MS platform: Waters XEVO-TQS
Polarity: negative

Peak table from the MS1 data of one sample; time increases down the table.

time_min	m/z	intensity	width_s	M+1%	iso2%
6.74	253.902	6.1e6	18	-	-
6.74	269.202	6.1e6	16	-	-
6.74	115.744	6.0e6	16	-	-
6.74	384.752	6.0e6	18	-	-
6.74	116.000	5.9e6	24	-	-
6.74	270.931	5.9e6	16	-	-
6.74	384.431	5.8e6	13	-	-
6.74	385.136	5.7e6	18	-	-
6.74	231.175	5.6e6	18	-	-
6.74	301.723	5.6e6	66	-	-
6.74	303.708	5.5e6	42	-	-
6.74	301.851	5.3e6	61	-	-
6.74	339.045	5.3e6	34	-	-
6.74	115.616	5.3e6	21	-	-
6.74	230.791	5.3e6	18	-	-
6.74	252.301	5.3e6	11	-	-
6.74	192.891	5.2e6	13	-	-
6.74	115.680	5.2e6	18	-	-
6.74	254.094	5.2e6	18	-	-
6.74	231.239	5.1e6	13	-	-
6.74	193.019	5.1e6	8	-	-
6.74	385.008	5.1e6	18	-	-
6.74	192.763	5.0e6	16	-	-
6.74	253.966	5.0e6	18	-	-
6.74	254.030	5.0e6	18	-	-
6.74	270.995	5.0e6	18	-	-
6.74	130.854	4.9e6	18	-	-
6.74	115.872	4.8e6	16	-	-
6.74	254.158	4.8e6	18	-	-
6.74	230.535	4.8e6	18	-	-
6.74	271.059	4.8e6	16	-	-
6.74	192.699	4.6e6	16	-	-
6.74	192.827	4.6e6	13	-	-
6.74	270.546	4.6e6	13	-	-
6.74	301.979	4.6e6	37	-	-
6.74	301.531	4.4e6	79	-	-
6.74	270.803	4.4e6	18	-	-
6.74	130.726	4.1e6	13	-	-
6.74	131.110	3.9e6	18	-	-
6.74	193.147	3.9e6	18	-	-
6.74	301.659	3.9e6	82	-	-
6.74	130.918	3.7e6	18	-	-
6.74	302.043	3.6e6	55	-	-
6.74	192.955	3.6e6	16	-	-
6.74	339.429	3.5e6	40	-	-
6.74	230.471	3.5e6	16	-	-
6.74	301.275	3.4e6	97	-	-
6.74	116.256	3.3e6	18	-	-
6.74	126.244	3.3e6	47	-	-
6.74	116.320	3.3e6	63	-	-
6.74	385.264	3.2e6	24	-	-
6.74	94.936	3.2e6	18	-	-
6.74	297.306	3.0e6	32	-	-
6.74	94.744	2.9e6	29	-	-
6.74	254.286	2.8e6	18	-	-
6.78	311.262	8.4e6	29	-	-
6.78	339.109	7.2e6	21	-	-
6.78	311.390	7.2e6	24	-	-
6.78	339.173	7.1e6	26	-	-
6.78	125.796	6.7e6	42	-	-
6.78	115.808	5.7e6	18	-	-
6.78	253.710	5.7e6	18	-	-
6.78	253.518	5.4e6	18	-	-
6.78	385.072	5.1e6	18	-	-
6.78	253.582	5.0e6	18	-	-
6.78	296.922	4.8e6	76	-	-
6.78	253.774	4.1e6	18	-	-
6.78	338.853	4.0e6	34	-	-
6.78	304.028	3.8e6	42	-	-
6.78	338.725	3.8e6	37	-	-
6.78	301.339	3.7e6	29	-	-
6.78	325.537	3.4e6	29	-	-
6.78	338.597	3.2e6	42	-	-
6.78	196.924	2.6e6	18	-	-
6.78	212.225	2.5e6	37	-	-
6.83	255.246	1.3e7	11	-	-
6.83	254.926	1.2e7	16	-	-
6.83	223.941	1.1e7	24	-	-
6.83	223.685	1.1e7	24	-	-
6.83	254.734	1.1e7	11	-	-
6.83	223.813	1.0e7	42	-	-
6.83	254.606	1.0e7	18	-	-
6.83	254.798	1.0e7	13	-	-
6.83	223.621	9.8e6	45	-	-
6.83	254.862	9.5e6	13	-	-
6.83	254.670	7.9e6	11	-	-
6.83	303.900	5.3e6	74	-	-
6.83	338.981	5.0e6	32	-	-
6.83	213.249	3.9e6	90	-	-
6.83	315.039	3.5e6	47	-	-
6.83	392.561	3.3e6	50	-	-
6.83	226.117	2.9e6	18	-	-
6.83	124.259	2.5e6	24	-	-
6.87	255.054	1.2e7	13	-	-
6.87	214.530	1.2e7	26	-	-
6.87	223.749	1.0e7	32	-	-
6.87	312.798	7.7e6	55	-	-
6.87	312.542	7.4e6	24	-	-
6.87	215.234	7.2e6	26	-	-
6.87	212.353	7.1e6	26	-	-
6.87	312.734	6.9e6	40	-	-
6.87	312.990	6.8e6	13	-	-
6.87	312.606	6.5e6	42	-	-
6.87	312.862	5.6e6	34	-	-
6.87	314.206	5.2e6	42	-	-
6.87	224.069	5.1e6	45	-	-
6.87	306.012	3.1e6	124	-	-
6.91	212.865	1.4e7	34	-	-
6.91	118.113	1.3e7	21	-	-
6.91	212.929	1.2e7	37	-	-
6.91	212.737	1.1e7	69	-	-
6.91	212.801	1.1e7	66	-	-
6.91	215.106	1.1e7	24	-	-
6.91	256.398	1.1e7	18	-	-
6.91	212.609	1.1e7	116	-	-
6.91	212.673	1.0e7	50	-	-
6.91	212.481	9.1e6	63	-	-
6.91	117.665	8.5e6	21	-	-
6.91	213.121	7.2e6	42	-	-
6.91	272.787	6.7e6	24	-	-
6.91	257.487	6.5e6	16	-	-
6.91	314.654	5.8e6	55	-	-
6.91	212.289	5.6e6	76	-	-
6.91	118.369	4.5e6	18	-	-
6.91	272.723	3.8e6	21	-	-
6.91	214.210	3.4e6	26	-	-
6.91	225.349	3.4e6	16	-	-
6.91	316.703	2.9e6	16	-	-
6.91	138.921	2.8e6	18	-	-
6.96	212.993	1.1e7	63	-	-
6.96	223.301	8.7e6	16	-	-
6.96	212.417	8.4e6	45	-	-
6.96	223.429	8.0e6	37	-	-
6.96	214.274	6.4e6	42	-	-
6.96	224.133	5.7e6	37	-	-
6.96	225.413	5.5e6	42	-	-
6.96	312.222	5.2e6	40	-	-
6.96	222.084	5.0e6	37	-	-
6.96	225.541	4.5e6	37	-	-
6.96	216.322	3.9e6	142	-	-
6.96	215.298	3.6e6	37	-	-
6.96	301.467	3.3e6	140	-	-
6.96	138.985	2.3e6	18	-	-
7.00	214.466	1.1e7	61	-	-
7.00	278.741	3.3e6	16	-	-
7.00	316.767	3.1e6	16	-	-
7.00	403.636	2.6e6	13	-	-
7.05	118.177	1.4e7	18	-	-
7.05	214.978	1.4e7	45	-	-
7.05	214.658	1.4e7	24	-	-
7.05	99.226	1.4e7	18	-	-
7.05	98.714	1.4e7	18	-	-
7.05	99.034	1.4e7	21	-	-
7.05	98.778	1.4e7	21	-	-
7.05	117.857	1.3e7	21	-	-
7.05	99.098	1.3e7	18	-	-
7.05	118.241	1.3e7	18	-	-
7.05	98.650	1.2e7	18	-	-
7.05	117.793	1.2e7	18	-	-
7.05	117.729	1.1e7	21	-	-
7.05	72.464	1.1e7	21	-	-
7.05	214.402	1.0e7	42	-	-
7.05	223.557	9.8e6	21	-	-
7.05	98.522	9.2e6	18	-	-
7.05	98.586	8.9e6	18	-	-
7.05	223.877	8.9e6	26	-	-
7.05	273.107	8.8e6	16	-	-
7.05	223.493	8.4e6	24	-	-
7.05	312.414	8.3e6	24	-	-
7.05	312.670	8.3e6	24	-	-
7.05	118.305	8.3e6	21	-	-
7.05	221.764	8.0e6	47	-	-
7.05	312.350	7.7e6	26	-	-
7.05	221.700	7.4e6	40	-	-
7.05	312.478	7.3e6	50	-	-
7.05	278.933	7.3e6	11	-	-
7.05	221.828	7.2e6	32	-	-
7.05	221.636	7.1e6	45	-	-
7.05	99.290	6.8e6	18	-	-
7.05	223.365	6.6e6	45	-	-
7.05	312.926	6.6e6	42	-	-
7.05	312.158	6.3e6	37	-	-
7.05	272.851	6.2e6	16	-	-
7.05	272.979	6.2e6	18	-	-
7.05	314.782	6.1e6	26	-	-
7.05	314.718	6.0e6	47	-	-
7.05	272.659	6.0e6	18	-	-
7.05	273.235	5.9e6	16	-	-
7.05	272.595	5.8e6	16	-	-
7.05	314.270	5.6e6	26	-	-
7.05	312.286	5.4e6	42	-	-
7.05	314.526	4.7e6	40	-	-
7.05	221.316	4.6e6	40	-	-
7.05	303.259	4.5e6	69	-	-
7.05	279.125	4.4e6	13	-	-
7.05	316.831	4.4e6	16	-	-
7.05	221.380	4.3e6	40	-	-
7.05	305.948	4.3e6	55	-	-
7.05	98.458	4.3e6	16	-	-
7.05	278.613	4.2e6	16	-	-
7.05	312.094	4.0e6	76	-	-
7.05	118.881	4.0e6	16	-	-
7.05	119.201	3.9e6	21	-	-
7.05	99.354	3.9e6	16	-	-
7.05	278.549	3.8e6	13	-	-
7.05	278.869	3.8e6	13	-	-
7.05	258.063	3.7e6	16	-	-
7.05	118.625	3.5e6	16	-	-
7.05	119.009	3.4e6	18	-	-
7.05	316.447	3.3e6	16	-	-
7.05	257.743	3.2e6	16	-	-
7.05	118.945	3.2e6	16	-	-
7.05	119.137	3.1e6	18	-	-
7.05	118.753	3.0e6	16	-	-
7.05	279.061	2.8e6	16	-	-
7.05	316.383	2.6e6	21	-	-
7.05	74.064	2.5e6	16	-	-
7.05	278.485	2.3e6	13	-	-
7.09	257.359	1.4e7	16	-	-
7.09	215.042	1.4e7	45	-	-
7.09	257.423	1.0e7	16	-	-
7.09	213.057	8.8e6	66	-	-
7.09	117.601	8.3e6	21	-	-
7.09	214.338	8.2e6	69	-	-
7.09	314.590	7.1e6	24	-	-
7.09	272.915	6.2e6	16	-	-
7.09	273.171	5.8e6	16	-	-
7.09	314.462	5.7e6	26	-	-
7.09	314.334	5.2e6	42	-	-
7.09	257.807	5.0e6	16	-	-
7.09	314.398	5.0e6	24	-	-
7.09	273.043	5.0e6	16	-	-
7.09	314.847	4.7e6	42	-	-
7.09	257.999	4.6e6	11	-	-
7.09	278.805	4.5e6	11	-	-
7.09	314.910	4.4e6	61	-	-
7.09	314.975	4.2e6	45	-	-
7.09	272.467	4.1e6	16	-	-
7.09	314.142	4.1e6	16	-	-
7.09	272.403	4.0e6	13	-	-
7.09	257.871	3.9e6	16	-	-
7.09	278.997	3.6e6	13	-	-
7.09	257.679	2.8e6	16	-	-
7.09	119.265	2.6e6	18	-	-
7.09	279.189	2.5e6	16	-	-
7.09	273.299	2.4e6	13	-	-
7.09	138.792	2.1e6	18	-	-
7.09	201.598	1.7e6	13	-	-
7.18	282.646	3.2e6	16	-	-
7.18	141.033	2.8e6	16	-	-
7.18	208.064	2.5e6	18	-	-
7.18	296.538	1.6e6	16	-	-
7.27	70.607	6.9e6	13	-	-
7.27	134.759	3.2e6	37	-	-
7.27	71.311	3.1e6	16	-	-
7.31	310.941	1.4e7	13	-	-
7.31	275.860	1.1e7	11	-	-
7.31	311.133	1.1e7	13	-	-
7.31	276.052	1.0e7	11	-	-
7.31	276.116	9.8e6	8	-	-
7.31	275.988	9.8e6	11	-	-
7.31	310.429	9.6e6	13	-	-
7.31	70.991	9.6e6	13	-	-
7.31	71.183	9.5e6	13	-	-
7.31	275.732	9.4e6	8	-	-
7.31	275.796	9.4e6	11	-	-
7.31	71.119	9.2e6	13	-	-
7.31	71.055	9.2e6	13	-	-
7.31	275.924	8.2e6	13	-	-
7.31	275.668	8.0e6	11	-	-
7.31	289.368	7.4e6	11	-	-
7.31	89.046	6.0e6	16	-	-
7.31	310.109	6.0e6	13	-	-
7.31	89.238	5.4e6	18	-	-
7.31	309.469	5.2e6	13	-	-
7.31	88.534	4.3e6	16	-	-
7.31	70.543	3.6e6	16	-	-
7.31	70.479	3.6e6	11	-	-
7.31	221.508	3.0e6	13	-	-
7.31	222.148	2.8e6	47	-	-
7.31	313.118	2.7e6	47	-	-
7.31	304.732	2.2e6	16	-	-
7.31	115.680	2.1e6	16	-	-
7.35	310.621	1.4e7	13	-	-
7.35	310.557	1.4e7	13	-	-
7.35	310.877	1.4e7	13	-	-
7.35	134.311	1.3e7	13	-	-
7.35	288.407	1.3e7	11	-	-
7.35	310.365	1.2e7	16	-	-
7.35	289.304	1.1e7	11	-	-
7.35	310.493	1.1e7	13	-	-
7.35	70.927	1.1e7	13	-	-
7.35	308.317	1.1e7	11	-	-
7.35	114.400	1.0e7	76	-	-
7.35	133.543	1.0e7	16	-	-
7.35	309.725	1.0e7	11	-	-
7.35	311.198	9.7e6	16	-	-
7.35	70.863	9.2e6	13	-	-
7.35	288.343	8.7e6	11	-	-
7.35	310.237	8.6e6	11	-	-
7.35	70.799	8.5e6	16	-	-
7.35	310.173	8.2e6	16	-	-
7.35	275.604	8.0e6	11	-	-
7.35	70.671	7.8e6	13	-	-
7.35	88.854	7.8e6	13	-	-
7.35	89.110	7.7e6	13	-	-
7.35	135.079	7.6e6	18	-	-
7.35	311.262	7.6e6	13	-	-
7.35	310.301	7.5e6	11	-	-
7.35	70.735	7.4e6	16	-	-
7.35	88.982	7.4e6	13	-	-
7.35	71.247	7.3e6	13	-	-
7.35	309.533	7.2e6	13	-	-
7.35	88.790	7.2e6	13	-	-
7.35	88.598	7.2e6	13	-	-
7.35	135.143	6.6e6	16	-	-
7.35	89.174	6.5e6	13	-	-
7.35	88.726	6.5e6	13	-	-
7.35	135.015	6.4e6	13	-	-
7.35	289.432	6.3e6	11	-	-
7.35	134.887	6.2e6	16	-	-
7.35	88.918	6.1e6	18	-	-
7.35	135.207	6.1e6	16	-	-
7.35	309.661	5.9e6	11	-	-
7.35	88.662	5.9e6	13	-	-
7.35	134.375	5.7e6	13	-	-
7.35	134.823	5.3e6	16	-	-
7.35	313.054	5.3e6	16	-	-
7.35	134.951	4.2e6	21	-	-
7.35	134.631	4.2e6	24	-	-
7.35	305.180	3.9e6	29	-	-
7.35	115.744	3.8e6	13	-	-
7.35	89.302	3.6e6	13	-	-
7.35	134.695	3.6e6	16	-	-
7.35	115.936	3.5e6	13	-	-
7.35	304.796	3.4e6	11	-	-
7.35	305.308	3.4e6	45	-	-
7.35	134.567	3.4e6	16	-	-
7.35	116.128	3.3e6	13	-	-
7.35	116.000	3.1e6	13	-	-
7.35	115.872	2.5e6	16	-	-
7.44	140.969	4.1e6	47	-	-
7.44	217.283	3.9e6	24	-	-
7.44	223.493	3.2e6	18	-	-
7.49	178.934	2.4e6	21	-	-
7.49	126.180	1.8e6	29	-	-
7.53	141.225	3.8e6	40	-	-
7.57	282.646	2.9e6	29	-	-
7.57	125.412	2.7e6	26	-	-
7.57	94.872	2.6e6	29	-	-
7.57	283.606	2.3e6	29	-	-
7.62	140.841	4.1e6	26	-	-
7.62	140.713	3.2e6	29	-	-
7.62	450.045	2.4e6	26	-	-
7.62	173.044	2.2e6	11	-	-
7.62	95.256	2.1e6	32	-	-
7.66	140.905	4.1e6	18	-	-
7.66	141.161	3.1e6	63	-	-
7.66	140.777	3.0e6	32	-	-
7.66	255.566	2.9e6	29	-	-
7.66	95.064	2.5e6	24	-	-
7.66	61.835	2.3e6	21	-	-
7.66	61.771	2.1e6	26	-	-
7.66	179.254	1.9e6	24	-	-
7.66	126.244	1.8e6	16	-	-
7.70	95.128	3.9e6	24	-	-
7.70	312.286	2.7e6	18	-	-
7.70	94.552	2.4e6	32	-	-
7.70	61.899	1.9e6	18	-	-
7.70	150.893	1.7e6	26	-	-
7.70	450.173	1.6e6	29	-	-
7.75	174.837	9.6e6	8	-	-
7.75	252.813	3.3e6	18	-	-
7.75	256.398	2.3e6	18	-	-
7.75	118.689	2.2e6	13	-	-
7.75	339.429	2.2e6	63	-	-
7.75	119.137	2.0e6	18	-	-
7.79	174.901	9.6e6	24	-	-
7.79	175.093	9.1e6	21	-	-
7.79	175.029	9.0e6	21	-	-
7.79	174.773	8.2e6	16	-	-
7.79	195.004	7.2e6	13	-	-
7.79	252.941	3.7e6	16	-	-
7.79	94.808	2.6e6	26	-	-
7.79	324.577	2.2e6	26	-	-
7.79	312.926	2.1e6	16	-	-
7.79	116.320	2.0e6	24	-	-
7.79	450.366	1.9e6	21	-	-
7.79	253.069	1.8e6	18	-	-
7.79	118.881	1.7e6	26	-	-
7.84	141.033	3.8e6	29	-	-
7.84	94.680	2.5e6	29	-	-
7.84	339.045	2.0e6	34	-	-
7.84	164.850	1.8e6	24	-	-
7.88	164.722	3.3e6	24	-	-
7.88	283.542	3.3e6	34	-	-
7.88	141.097	3.1e6	55	-	-
7.88	62.155	3.1e6	18	-	-
7.88	94.488	2.2e6	26	-	-
7.88	164.786	2.0e6	24	-	-
